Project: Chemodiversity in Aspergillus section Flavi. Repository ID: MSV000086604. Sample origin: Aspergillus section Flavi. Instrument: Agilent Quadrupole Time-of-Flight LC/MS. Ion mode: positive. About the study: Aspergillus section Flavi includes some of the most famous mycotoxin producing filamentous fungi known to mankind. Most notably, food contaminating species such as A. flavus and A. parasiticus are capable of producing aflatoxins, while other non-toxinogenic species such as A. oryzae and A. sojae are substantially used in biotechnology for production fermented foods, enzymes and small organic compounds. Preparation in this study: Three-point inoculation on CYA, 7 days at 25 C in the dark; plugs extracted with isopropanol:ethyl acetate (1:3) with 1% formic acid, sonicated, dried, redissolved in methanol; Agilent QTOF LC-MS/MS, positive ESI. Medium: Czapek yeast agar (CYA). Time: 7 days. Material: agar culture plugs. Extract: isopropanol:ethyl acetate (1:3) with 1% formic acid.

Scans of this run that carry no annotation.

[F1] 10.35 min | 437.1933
195.1102 100
248.1212 98
251.1587 82
86.0950 35
56.0502 17
195.1453 10

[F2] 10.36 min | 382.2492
128.1071 100
156.1018 66
86.0964 21
227.1539 2

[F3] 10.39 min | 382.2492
128.1075 100
156.1022 61
86.0963 26

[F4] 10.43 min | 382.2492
128.1069 100
156.1016 59
86.0960 25

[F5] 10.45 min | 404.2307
86.0955 100
178.0843 64
404.2322 40
251.1622 39
328.1412 30
158.1053 15
195.1037 9
55.0537 9
386.2367 6
291.1935 5
178.1837 5
40.9993 5
210.0182 4
108.0790 4

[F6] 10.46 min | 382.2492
128.1070 100
156.1018 58
86.0964 21

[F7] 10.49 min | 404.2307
86.0965 100
178.0837 43
168.0794 41
185.1304 16
182.0939 8
154.8761 3

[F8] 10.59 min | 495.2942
495.2905 100
198.0542 58
104.1047 31
319.1362 22
300.1634 22
354.2095 18
431.1932 12
447.2687 12
366.6626 8
301.2779 8
93.0002 7
467.3030 6
354.7508 5
112.1144 4
368.4118 2
104.1363 2

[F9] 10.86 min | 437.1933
88.0196 100
437.1931 60
87.0986 35
88.0684 5
87.1174 5

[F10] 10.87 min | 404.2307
178.9096 100
86.0953 87
156.0785 74
221.2475 29
156.1039 7
156.1464 3

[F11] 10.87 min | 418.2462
100.1111 100
193.1045 73
168.0797 72
418.2481 58
91.0542 15
235.2474 8
193.1621 5
168.1470 3

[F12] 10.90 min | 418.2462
100.1108 100
168.0820 57
136.0358 35
384.8594 20
112.0082 20
400.2446 15
310.1231 14

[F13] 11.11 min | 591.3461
591.3414 100
160.1329 77
356.1672 10
374.1755 8
414.2029 3
444.0267 2
432.4598 2

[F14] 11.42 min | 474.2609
474.2643 100
200.1514 45
77.0476 20
416.3885 15

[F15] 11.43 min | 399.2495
399.2496 100
297.1839 54
341.2078 48
201.0869 5
246.9593 4
83.8654 3
367.1629 3
201.1644 3
341.3021 3
257.1916 3
244.9756 3
296.2194 2
341.2584 1

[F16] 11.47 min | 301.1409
301.1421 100
245.0779 88
245.1096 13
245.1424 3

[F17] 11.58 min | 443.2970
120.0444 100
213.1240 41
408.6888 22
90.9751 14
198.0887 9
433.2577 9
213.1850 4

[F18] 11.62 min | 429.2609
327.1907 100
81.0682 65
128.1066 34
145.1016 29
71.0112 26
238.1225 22
86.0977 15
56.9891 14
163.0573 12
215.1247 7
429.2604 6
220.2455 4
71.0300 4

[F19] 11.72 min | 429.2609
86.0969 100
327.1918 73
235.1420 54
429.2661 34
334.1573 31
69.0701 25
161.0780 15
145.1908 14

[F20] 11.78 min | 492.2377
130.0647 100
434.1972 44
492.2374 22
432.2182 7
374.1721 6
451.2319 4
386.1719 4
203.1028 3
414.2104 3
360.1614 3
245.1165 3

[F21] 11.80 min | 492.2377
130.0649 100
374.1765 36
434.1952 23
60.0564 17
312.0347 12
356.1644 11
451.3106 7
317.1388 6
314.1148 6
59.0597 5
255.1233 5
156.0980 4
266.1522 3
184.0712 3
478.2374 2
240.8895 2
187.0745 2

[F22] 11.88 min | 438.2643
146.0593 100
199.1470 27
438.2643 22
270.1936 18
128.0788 18
105.0686 17
217.1573 17
257.1880 16
278.1562 16
95.0846 16
270.2274 13
404.2939 12
299.1991 10
233.1907 9
312.1593 8
189.1601 7
127.0731 7
344.2009 7
306.1866 6
143.0861 5
342.1859 4
217.8981 4

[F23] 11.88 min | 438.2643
146.0595 100
202.1234 14
199.1474 13
309.1876 13
43.0527 13
173.1320 13
73.0636 11
133.0627 10
117.0676 9
211.1459 6
405.1253 6
184.1183 4
420.1793 4
320.2386 4
392.2223 4
156.0997 4
93.0667 3
195.1089 3
214.1250 3
238.1181 3
200.1542 3
226.1227 3
421.2228 2
172.1199 2

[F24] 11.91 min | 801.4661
801.4670 100
629.3473 85
195.1104 13
404.2286 12
474.2528 10
151.0964 10
178.0832 7
403.2214 7
611.3340 6
783.4506 6
388.2016 4
616.3537 4
156.1008 4
94.9479 3
647.3760 3
226.1208 3
275.1142 3
784.4588 3
177.0963 3
319.1219 3
198.1274 3
363.1967 2
630.3525 2
629.4446 2
612.3398 2
153.8026 2

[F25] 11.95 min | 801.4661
801.4684 100
629.3485 75
404.2283 17
195.1095 15
178.0836 15
611.3394 11
457.2262 9
588.3411 8
628.3621 8
375.2217 8
151.0938 7
612.3355 7
670.3670 7
783.4592 7
395.4020 6
403.2261 5
553.2578 5
769.4495 4
226.1170 4
261.0991 4
109.0513 4
602.3541 4
289.1277 4
475.0609 3
612.8655 3
748.8840 3
632.9477 3
638.3452 3
644.8288 2
338.2629 2
630.0932 2
588.3718 2
630.2759 2
629.4768 2
630.0064 2
404.3812 2

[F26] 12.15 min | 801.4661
629.3460 100
801.4675 20
86.0959 12
198.1277 4
151.0979 4
393.7776 2
403.2177 2
420.2259 2
630.3463 2

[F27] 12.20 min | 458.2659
458.2680 100
428.2153 20
311.2944 11
316.1506 4

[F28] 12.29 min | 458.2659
458.2671 100
57.0712 21
132.0076 10

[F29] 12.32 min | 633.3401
461.2173 100
443.2074 60
195.1100 29
462.2194 15
458.2652 12
277.7939 10
443.4549 5
444.1653 3
440.7047 3

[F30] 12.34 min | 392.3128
119.0836 100
79.0534 97
71.0841 73
160.1105 68
293.1074 53
308.1311 39
131.0216 27
119.1251 4

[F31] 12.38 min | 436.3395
294.1835 100
154.0661 60
92.0483 59
88.0205 50

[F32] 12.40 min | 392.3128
57.0694 100
238.1680 76
118.0639 29
234.1400 17
378.3115 4

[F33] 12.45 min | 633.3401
461.2187 100
633.3365 19
195.1094 10
462.2215 8
184.0729 7
337.0211 3
461.4751 2

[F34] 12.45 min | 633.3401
461.2174 100
443.2105 46
175.1218 31
444.2082 12
195.1090 10
217.0812 9
443.8825 8
421.2256 6
461.7470 5
461.8897 5
443.9823 4
462.2978 4
461.9930 3
526.7125 3
461.6815 3
444.5009 3
462.6543 3
462.2159 2

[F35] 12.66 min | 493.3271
182.0949 100
140.0672 98
62.0596 26
265.1195 25
130.0611 16
181.0969 13
370.0062 12

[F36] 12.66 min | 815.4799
815.4825 100
434.2050 19
810.9144 5
810.2742 4
533.3562 3
435.2075 3
811.3137 3
642.3401 2
813.3065 2
810.4817 2
810.4316 2
811.2188 1
643.3467 1
458.2546 1
810.6174 1
811.1005 1

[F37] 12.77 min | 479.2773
479.2787 100
170.0099 62
418.0957 35
343.2225 29
142.9119 4
170.0651 4
418.1502 1

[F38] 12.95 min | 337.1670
112.9887 100
136.9889 77
124.9893 51
135.9805 47
98.9731 35
122.9728 30
139.0042 28
185.0102 26
170.9940 23
149.9957 18
128.9842 17
251.0873 15
148.9906 14
152.0123 13
127.0026 12
149.1669 11
200.0714 6
196.1135 6
142.9986 3
125.0117 3
137.0225 2

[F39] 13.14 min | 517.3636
59.0600 100
471.0385 18
90.9756 16

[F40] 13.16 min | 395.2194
313.1670 100
243.0873 15
257.1031 11
313.8194 10
354.1944 10
377.3185 8
256.0904 8
395.2184 8
187.1078 6
171.9975 6
215.0560 5
269.2269 5
375.6671 4
313.3750 3
323.1574 3
354.9059 3
125.1314 2
